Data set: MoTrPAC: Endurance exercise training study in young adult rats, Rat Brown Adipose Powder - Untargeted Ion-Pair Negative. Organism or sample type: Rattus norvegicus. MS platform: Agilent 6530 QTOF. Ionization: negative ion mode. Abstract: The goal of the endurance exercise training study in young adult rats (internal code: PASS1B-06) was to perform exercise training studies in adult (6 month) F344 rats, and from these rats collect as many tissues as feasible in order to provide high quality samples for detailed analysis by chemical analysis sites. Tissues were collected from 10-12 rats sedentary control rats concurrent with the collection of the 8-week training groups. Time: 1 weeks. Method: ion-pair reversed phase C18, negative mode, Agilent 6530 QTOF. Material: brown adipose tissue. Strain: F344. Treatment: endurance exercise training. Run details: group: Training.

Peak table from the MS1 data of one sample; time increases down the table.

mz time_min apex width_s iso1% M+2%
814.754 12.17 3.2e3 16 - -
937.092 12.17 2.4e3 6 - -
395.883 12.18 7.6e3 21 - -
310.905 12.18 6.4e3 17 - -
808.030 12.18 2.2e3 10 - -
889.062 12.20 2.2e3 8 - -
389.865 12.20 2.1e3 10 - -
984.708 12.23 2.9e3 21 - -
899.731 12.23 2.3e3 17 - -
565.838 12.25 5.6e3 39 - -
480.860 12.25 4.4e3 33 - -
389.241 12.25 3.8e3 9 26 -
243.900 12.27 2.6e3 21 - -
848.151 12.28 2.1e3 7 34 -
430.329 12.30 4.2e3 8 36 -
380.282 12.30 2.0e3 4 - -
820.770 12.32 3.9e3 49 - -
386.230 12.32 2.5e3 7 - -
234.977 12.32 2.1e3 22 - -
905.747 12.33 3.4e3 38 - -
276.993 12.33 2.3e3 9 - -
210.150 12.35 8.2e3 6 20 -
650.815 12.35 5.8e3 22 - -
423.006 12.35 2.0e3 16 - -
408.056 12.37 5.1e3 7 - -
990.724 12.37 3.0e3 49 - -
735.793 12.38 4.7e3 18 - -
311.123 12.38 2.3e3 5 - -
1160.680 12.38 2.1e3 61 - -
1075.701 12.40 2.8e3 67 - -
414.261 12.47 9.7e3 6 27 -
850.166 12.47 9.1e3 7 31 15
924.126 12.47 3.1e3 7 35 -
1009.103 12.47 2.6e3 7 49 -
872.147 12.47 2.5e3 7 38 -
513.025 12.47 2.4e3 21 - -
839.149 12.47 2.2e3 6 - -
1088.067 12.47 2.2e3 5 - -
1094.080 12.47 2.1e3 8 - -
918.109 12.47 2.1e3 6 - -
405.229 12.48 5.0e3 6 20 -
408.204 12.48 2.8e3 6 - -
477.033 12.48 2.1e3 22 - -
230.987 12.55 2.2e3 9 - -
294.984 12.58 2.6e3 7 - -
387.024 12.58 2.6e3 40 - -
431.026 12.58 2.2e3 34 - -
512.269 12.63 2.4e3 8 - -
514.284 12.65 8.0e3 6 36 -
484.376 12.65 3.2e3 6 - -
497.019 12.65 2.5e3 10 43 -
599.262 12.65 2.2e3 5 - -
465.027 12.65 2.2e3 23 - -
454.050 12.67 2.9e3 6 - -
409.011 12.67 2.1e3 6 - -
463.022 12.70 2.6e3 21 - -
563.022 12.70 2.3e3 15 - -
559.035 12.70 2.3e3 24 - -
419.030 12.70 2.2e3 11 - -
62.987 12.72 2.2e3 18 - -
481.019 12.75 2.4e3 15 - -
525.035 12.75 2.1e3 14 - -
515.033 12.75 2.1e3 9 - -
483.025 12.77 2.7e3 36 - -
447.022 12.77 2.5e3 27 - -
423.011 12.78 3.8e3 38 - -
505.024 12.78 2.6e3 27 - -
477.023 12.78 2.5e3 21 - -
391.007 12.78 2.4e3 36 - -
543.038 12.78 2.3e3 11 - -
489.033 12.78 2.2e3 33 - -
531.023 12.80 2.9e3 17 - -
511.028 12.80 2.5e3 20 - -
555.030 12.80 2.3e3 16 - -
591.034 12.82 2.2e3 4 - -
864.180 12.85 7.4e3 7 40 15
513.026 12.85 2.7e3 18 - -
886.162 12.85 2.3e3 7 - -
579.035 12.87 2.8e3 23 - -
405.018 12.87 2.6e3 32 - -
431.289 12.87 2.3e3 7 - -
451.024 12.87 2.2e3 16 - -
577.034 12.88 2.6e3 27 - -
493.028 12.90 2.3e3 37 - -
331.000 12.90 2.3e3 14 - -
469.023 12.92 3.3e3 55 29 -
437.022 12.92 3.2e3 34 - -
443.017 12.92 2.4e3 35 - -
655.032 12.92 2.2e3 6 - -
507.027 12.92 2.1e3 15 - -
351.009 12.92 2.1e3 9 - -
487.021 12.93 4.1e3 45 - -
495.027 12.93 2.7e3 16 - -
475.019 12.93 2.6e3 44 - -
737.033 12.93 2.5e3 18 - -
401.005 12.93 2.4e3 12 - -
459.019 12.93 2.2e3 36 - -
525.032 12.93 2.2e3 8 - -
565.027 12.95 2.8e3 5 - -
739.031 12.95 2.6e3 12 - -
527.031 12.95 2.5e3 36 - -
381.005 12.95 2.1e3 42 - -
533.033 13.00 3.0e3 18 - -
501.025 13.00 2.9e3 60 - -
555.354 13.00 2.9e3 4 - -
607.037 13.00 2.3e3 15 - -
938.141 13.00 2.1e3 6 - -
521.027 13.00 2.1e3 15 - -
477.029 13.00 2.1e3 12 - -
558.328 13.01 5.8e3 5 43 -
428.277 13.01 3.1e3 6 - -
597.035 13.01 2.8e3 12 - -
603.037 13.01 2.7e3 15 - -
723.042 13.03 3.0e3 10 - -
705.042 13.03 2.7e3 9 53 -
481.019 13.03 2.5e3 18 - -
395.149 13.03 2.3e3 106 - -
509.024 13.03 2.2e3 11 - -
421.015 13.03 2.1e3 13 - -
741.032 13.05 3.7e3 10 - -
465.013 13.05 3.0e3 8 - -
539.033 13.05 2.4e3 32 - -
363.005 13.05 2.1e3 29 - -
497.021 13.06 2.9e3 57 - -
479.022 13.06 2.4e3 25 - -
401.012 13.06 2.2e3 10 - -
576.027 13.06 2.1e3 6 - -
505.014 13.08 4.0e3 56 41 -
695.029 13.08 3.0e3 14 - -
685.040 13.08 2.6e3 17 - -
343.259 13.08 2.5e3 6 - -
763.033 13.08 2.4e3 8 - -
433.010 13.08 2.2e3 21 - -
594.030 13.08 2.1e3 16 - -
143.108 13.10 6.0e3 5 - -
332.183 13.10 4.0e3 4 - -
617.029 13.10 3.1e3 20 - -
441.006 13.10 2.6e3 42 - -
385.271 13.11 5.8e3 6 - -
585.025 13.11 3.6e3 25 - -
401.338 13.11 3.5e3 11 - -
573.031 13.11 3.2e3 12 - -
545.028 13.11 3.1e3 47 - -
517.022 13.11 2.8e3 33 - -
523.020 13.11 2.8e3 13 - -
465.018 13.11 2.7e3 30 - -
493.023 13.11 2.6e3 9 45 -
449.021 13.11 2.6e3 46 - -
435.013 13.11 2.5e3 20 - -
352.245 13.11 2.1e3 76 - -
415.014 13.11 2.0e3 47 - -
251.096 13.13 8.3e3 4 - -
673.032 13.13 3.2e3 6 - -
511.023 13.13 3.2e3 18 - -
529.032 13.13 3.0e3 31 - -
743.031 13.13 2.6e3 12 - -
815.051 13.13 2.1e3 8 - -
473.009 13.15 3.7e3 40 - -
533.027 13.15 3.5e3 24 - -
455.015 13.15 3.1e3 55 - -
503.019 13.15 2.9e3 30 - -
467.020 13.15 2.8e3 48 - -
521.014 13.15 2.8e3 43 - -
471.014 13.15 2.4e3 29 - -
519.021 13.16 4.0e3 51 - -
563.028 13.16 3.4e3 41 48 -
591.033 13.16 3.4e3 34 - -
477.017 13.16 3.2e3 20 - -
485.014 13.16 2.8e3 59 - -
845.060 13.16 2.0e3 13 - -
378.152 13.18 4.9e3 4 - -
621.039 13.18 3.3e3 23 - -
369.000 13.18 2.1e3 16 - -
391.003 13.18 2.0e3 16 - -
495.022 13.20 2.8e3 16 - -
761.032 13.20 2.6e3 7 - -
409.000 13.20 2.1e3 24 - -
705.034 13.21 3.6e3 17 - -
517.015 13.21 3.3e3 32 - -
539.022 13.21 3.1e3 22 - -
527.024 13.21 3.1e3 22 - -
513.023 13.21 3.1e3 20 - -
499.020 13.21 3.0e3 53 - -
873.051 13.21 2.1e3 22 - -
619.033 13.23 4.3e3 21 - -
775.036 13.23 2.9e3 10 - -
622.036 13.23 2.6e3 14 - -
461.018 13.23 2.3e3 51 - -
825.041 13.23 2.2e3 20 - -
609.032 13.25 3.6e3 46 - -
679.042 13.25 3.5e3 8 - -
841.045 13.25 3.2e3 29 - -
819.044 13.25 3.1e3 18 - -
553.020 13.25 3.1e3 15 - -
509.019 13.25 3.0e3 17 - -
710.040 13.25 2.5e3 12 - -
869.053 13.25 2.5e3 17 - -
431.015 13.25 2.4e3 13 - -
580.030 13.25 2.2e3 13 - -
581.025 13.26 4.1e3 54 51 -
575.026 13.26 3.9e3 38 - -
629.030 13.26 3.7e3 23 - -
484.253 13.26 3.1e3 4 - -
861.060 13.26 2.7e3 41 - -
839.052 13.26 2.7e3 19 - -
479.016 13.26 2.3e3 11 - -
433.015 13.26 2.1e3 7 - -
506.233 13.26 2.1e3 5 - -
791.038 13.28 4.1e3 19 - -
577.024 13.28 3.9e3 19 - -
457.007 13.28 2.2e3 40 - -
681.032 13.30 4.1e3 7 - -
805.043 13.30 3.8e3 27 - -
533.019 13.30 3.5e3 5 55 -
531.021 13.30 3.3e3 36 - -
936.235 13.30 2.7e3 6 54 -
465.010 13.30 2.6e3 5 - -
859.045 13.30 2.2e3 21 - -
623.033 13.31 3.7e3 32 56 -
801.046 13.31 3.4e3 23 47 -
525.022 13.31 3.0e3 39 - -
487.012 13.31 2.7e3 15 - -
704.042 13.31 2.2e3 20 - -
760.042 13.31 2.1e3 6 - -
453.007 13.31 2.1e3 22 - -
887.054 13.31 2.0e3 10 - -
914.195 13.33 3.5e3 6 53 -
515.018 13.33 3.3e3 22 - -
511.019 13.33 3.2e3 16 - -
594.030 13.33 2.9e3 31 - -
483.008 13.33 2.9e3 22 - -
756.050 13.33 2.4e3 20 - -
477.009 13.33 2.3e3 30 - -
867.054 13.33 2.3e3 38 - -
578.033 13.33 2.3e3 54 - -
401.004 13.33 2.1e3 26 - -
746.040 13.33 2.1e3 14 - -
597.026 13.35 4.8e3 30 57 -
555.013 13.35 4.4e3 36 - -
565.027 13.35 3.5e3 16 57 -
489.013 13.35 2.7e3 6 - -
851.053 13.35 2.6e3 47 - -
459.001 13.35 2.3e3 18 - -
569.023 13.36 5.2e3 41 43 -
583.028 13.36 4.7e3 43 - -
537.018 13.36 4.6e3 47 - -
649.033 13.36 4.3e3 9 - -
699.035 13.36 3.7e3 20 - -
557.023 13.36 3.7e3 30 43 99
817.050 13.36 3.5e3 52 - -
835.047 13.36 3.1e3 30 - -
491.011 13.36 3.0e3 42 - -
493.009 13.36 2.5e3 41 - -
439.005 13.36 2.3e3 19 - -
532.022 13.36 2.1e3 22 - -
877.060 13.36 2.1e3 35 - -
551.027 13.38 4.5e3 28 - -
623.025 13.38 4.1e3 16 - -
508.251 13.38 3.7e3 4 - -
805.051 13.38 3.6e3 41 - -
535.022 13.38 3.5e3 44 - -
634.035 13.38 3.0e3 30 - -
530.232 13.38 2.9e3 4 - -
596.031 13.38 2.7e3 46 - -
588.033 13.38 2.4e3 30 - -
514.019 13.38 2.1e3 27 - -
736.054 13.38 2.1e3 5 - -
879.051 13.38 2.0e3 25 - -
545.015 13.40 3.5e3 27 - -
503.010 13.40 3.2e3 27 - -
529.014 13.40 3.1e3 24 - -
849.055 13.40 2.8e3 50 - -
847.055 13.40 2.7e3 34 - -
608.031 13.40 2.6e3 9 - -
574.028 13.40 2.4e3 17 - -
445.008 13.40 2.3e3 30 - -
467.009 13.40 2.1e3 7 - -
709.036 13.41 5.6e3 50 - -
675.035 13.41 5.2e3 51 - -
759.040 13.41 5.1e3 45 - -
753.043 13.41 4.7e3 51 - -
541.013 13.41 4.5e3 29 - -
659.030 13.41 4.4e3 7 - -
723.040 13.41 4.4e3 30 - -
649.024 13.41 4.3e3 47 - -
799.048 13.41 4.2e3 51 - -
795.044 13.41 3.6e3 26 - -
648.034 13.41 2.9e3 24 - -
626.038 13.41 2.8e3 23 - -
734.052 13.41 2.6e3 10 - -
686.046 13.41 2.5e3 41 - -
582.024 13.41 2.4e3 31 - -
633.030 13.43 6.1e3 40 - -
665.036 13.43 5.6e3 26 - -
701.032 13.43 5.3e3 45 - -
645.029 13.43 5.0e3 52 - -
761.044 13.43 4.6e3 38 - -
773.044 13.43 4.4e3 50 55 -
767.046 13.43 4.4e3 46 - -
547.018 13.43 3.6e3 21 - -
561.026 13.43 3.3e3 60 - -
819.055 13.43 3.3e3 31 - -
690.043 13.43 3.1e3 46 - -
784.057 13.43 2.7e3 47 - -
584.032 13.43 2.5e3 38 - -
863.057 13.43 2.2e3 43 - -
471.012 13.43 2.1e3 16 - -
599.020 13.45 5.2e3 38 49 -
661.033 13.45 4.8e3 32 - -
611.031 13.45 4.5e3 35 61 -
549.019 13.45 4.0e3 55 - -
573.018 13.45 3.9e3 25 - -
809.043 13.45 3.5e3 36 - -
684.038 13.45 2.9e3 46 - -
539.017 13.45 2.9e3 12 - -
652.034 13.45 2.9e3 31 - -
839.060 13.45 2.9e3 23 - -
857.057 13.45 2.4e3 38 - -
602.025 13.45 2.3e3 23 - -
782.062 13.45 2.2e3 8 - -
599.262 13.46 8.3e3 4 25 -
715.037 13.46 5.8e3 42 - -
619.023 13.46 5.7e3 42 - -
458.240 13.46 5.4e3 5 - -
657.035 13.46 4.8e3 46 - -
671.034 13.46 4.7e3 45 - -
769.046 13.46 4.7e3 47 - -
621.032 13.46 4.4e3 40 - -
791.047 13.46 4.3e3 46 - -
703.043 13.46 4.3e3 15 71 -
777.044 13.46 4.1e3 26 - -
627.029 13.46 4.1e3 58 - -
684.239 13.46 4.0e3 5 - -
551.017 13.46 3.9e3 24 - -
781.046 13.46 3.8e3 50 - -
589.029 13.46 3.8e3 33 - -
815.053 13.46 3.6e3 38 - -
823.048 13.46 3.5e3 42 - -
854.192 13.46 3.2e3 4 - -
769.216 13.46 3.1e3 5 - -
656.049 13.46 2.7e3 26 - -
610.035 13.46 2.7e3 46 - -
865.057 13.46 2.6e3 41 - -
475.004 13.46 2.6e3 27 - -
939.169 13.46 2.2e3 5 - -
437.003 13.46 2.2e3 7 - -
727.033 13.48 6.3e3 51 - -
681.028 13.48 5.6e3 45 - -
677.033 13.48 5.5e3 49 - -
555.354 13.48 5.5e3 4 33 -
587.018 13.48 5.3e3 41 43 -
765.044 13.48 4.9e3 30 - -
629.033 13.48 4.5e3 17 - -
685.034 13.48 4.2e3 45 - -
797.050 13.48 3.7e3 46 - -
793.048 13.48 3.6e3 47 - -
100.934 13.48 3.6e3 84 - -
523.010 13.48 3.5e3 34 - -
616.031 13.48 3.1e3 48 - -
837.050 13.48 3.1e3 40 - -
831.054 13.48 3.0e3 40 67 102
841.054 13.48 2.8e3 34 - -
634.027 13.48 2.7e3 10 - -
527.016 13.48 2.6e3 16 - -
640.036 13.48 2.6e3 22 - -
624.032 13.48 2.6e3 32 - -
463.012 13.48 2.5e3 34 - -
843.060 13.48 2.5e3 21 - -
859.057 13.48 2.4e3 28 - -
683.035 13.50 5.9e3 39 - -
741.039 13.50 5.7e3 52 - -
719.036 13.50 5.4e3 44 - -
647.029 13.50 5.1e3 49 - -
637.028 13.50 5.1e3 29 44 -
691.037 13.50 5.0e3 45 63 -
785.045 13.50 4.5e3 34 - -
673.034 13.50 4.4e3 50 - -
717.039 13.50 4.3e3 45 - -
579.022 13.50 4.3e3 36 52 -
731.037 13.50 4.3e3 42 65 -
775.046 13.50 4.1e3 32 - -
763.039 13.50 4.1e3 55 - -
892.210 13.50 3.6e3 9 35 -
813.051 13.50 3.2e3 31 - -
811.053 13.50 3.2e3 46 - -
843.050 13.50 3.1e3 27 - -
680.040 13.50 2.8e3 29 - -
495.011 13.50 2.8e3 33 - -
489.008 13.50 2.6e3 29 - -
738.050 13.50 2.5e3 27 - -
453.002 13.50 2.2e3 17 - -
871.058 13.50 2.2e3 47 - -
467.004 13.50 2.1e3 19 - -
465.007 13.50 2.1e3 11 - -
316.921 13.51 9.1e3 51 - -
695.032 13.51 5.3e3 41 - -
747.041 13.51 5.2e3 45 56 -
613.026 13.51 5.1e3 52 61 89
755.044 13.51 5.0e3 48 58 79
705.037 13.51 4.9e3 46 62 108
